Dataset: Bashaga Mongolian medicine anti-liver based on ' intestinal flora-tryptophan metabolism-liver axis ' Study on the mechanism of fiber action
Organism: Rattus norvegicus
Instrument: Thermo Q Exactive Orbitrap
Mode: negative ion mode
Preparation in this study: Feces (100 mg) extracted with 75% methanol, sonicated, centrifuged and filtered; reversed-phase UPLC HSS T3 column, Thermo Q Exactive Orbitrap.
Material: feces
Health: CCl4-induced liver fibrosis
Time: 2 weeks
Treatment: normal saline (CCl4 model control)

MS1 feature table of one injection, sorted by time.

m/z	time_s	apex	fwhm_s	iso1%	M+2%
242.0670	161	1.2e5	17	-	-
243.0509	161	1.0e5	13	-	-
279.0546	161	1.0e5	26	-	-
230.1033	161	1.0e5	11	-	-
211.0720	161	8.6e4	15	-	-
179.0377	161	7.5e4	9	-	-
223.0645	161	7.3e4	9	-	-
221.0488	161	7.2e4	21	-	-
219.0871	161	6.8e4	13	-	-
333.0290	161	6.6e4	28	-	-
217.0173	161	6.5e4	23	-	-
282.1098	161	5.7e4	17	-	-
358.1988	161	4.6e4	11	-	-
276.0549	161	4.4e4	13	-	-
363.0871	161	4.0e4	13	-	-
319.0860	163	3.1e5	9	-	-
230.9600	163	2.9e5	9	-	-
162.0189	163	2.9e5	13	-	-
258.0985	163	2.1e5	9	-	-
215.0018	163	1.6e5	9	-	-
213.9571	163	1.3e5	9	-	-
289.0503	163	1.3e5	11	-	-
271.0940	163	1.2e5	13	-	-
284.0601	163	1.2e5	6	-	-
271.1302	163	1.2e5	28	-	-
164.0709	163	1.2e5	9	-	-
220.0649	163	1.1e5	8	-	-
275.9576	163	1.1e5	6	-	-
113.0232	163	1.0e5	25	-	-
299.1250	163	9.9e4	15	-	-
193.0171	163	9.1e4	21	-	-
166.0502	163	9.1e4	34	-	-
226.0719	163	9.1e4	21	-	-
178.0503	163	9.0e4	9	-	-
293.1148	163	8.9e4	9	-	-
198.0767	163	8.7e4	28	-	-
218.0126	163	8.3e4	19	-	-
244.1303	163	8.1e4	17	-	-
294.1197	163	8.1e4	6	-	-
217.1190	163	7.8e4	17	-	-
249.0440	163	7.3e4	24	-	-
353.1359	163	6.8e4	17	-	-
225.0878	163	6.8e4	17	-	-
328.0524	163	6.7e4	17	-	-
286.0930	163	6.1e4	17	-	-
216.9807	163	5.7e4	11	-	-
312.1203	163	5.7e4	15	-	-
309.0656	163	5.6e4	13	-	-
143.0340	163	5.5e4	19	-	-
297.1095	163	5.4e4	21	-	-
242.1034	163	3.6e4	24	-	-
281.0992	165	2.8e5	6	-	-
305.1609	165	2.7e5	19	16	-
325.9612	165	2.0e5	13	-	-
275.1140	165	2.0e5	15	-	-
139.0391	165	1.9e5	11	-	-
187.1082	165	1.6e5	11	-	-
269.1146	165	1.4e5	13	-	-
201.1240	165	1.4e5	11	-	-
251.0598	165	1.2e5	17	-	-
231.1349	165	1.1e5	15	-	-
307.1765	165	1.0e5	13	-	-
212.0561	165	8.7e4	26	-	-
258.1460	165	8.2e4	11	-	-
273.0984	165	7.3e4	23	-	-
277.0841	165	6.8e4	11	-	-
158.0814	165	6.6e4	9	-	-
317.0338	165	6.5e4	17	-	-
150.0551	165	6.2e4	15	-	-
270.0988	165	4.7e4	13	-	-
314.1251	165	4.2e4	13	-	-
205.1078	165	3.9e4	15	-	-
301.0503	165	3.6e4	13	-	-
322.0950	165	2.9e4	17	-	-
368.0990	167	3.9e5	11	-	-
245.0125	167	3.6e5	9	-	-
233.1029	167	3.4e5	13	-	-
189.0763	167	3.3e5	11	-	-
231.0873	167	2.7e5	19	-	-
431.0945	167	1.6e5	9	-	-
299.0807	167	1.4e5	13	-	-
273.1347	167	1.4e5	11	-	-
277.1295	167	1.0e5	21	-	-
227.1399	167	9.8e4	11	-	-
230.0126	167	8.4e4	19	-	-
200.0924	167	6.8e4	13	-	-
317.1248	167	6.6e4	19	-	-
214.8798	167	5.0e4	22	-	-
312.1935	167	4.9e4	9	-	-
260.1142	167	4.6e4	15	-	-
199.8505	167	3.9e4	19	-	-
204.0297	169	2.4e5	9	-	-
176.0346	169	1.8e5	23	-	-
269.1511	169	1.4e5	9	-	-
240.0514	169	1.1e5	11	-	-
214.1083	169	1.0e5	11	-	-
269.0782	169	7.7e4	19	-	-
231.0331	169	7.6e4	21	-	-
784.1500	169	7.5e4	11	-	-
222.0770	169	7.4e4	19	-	-
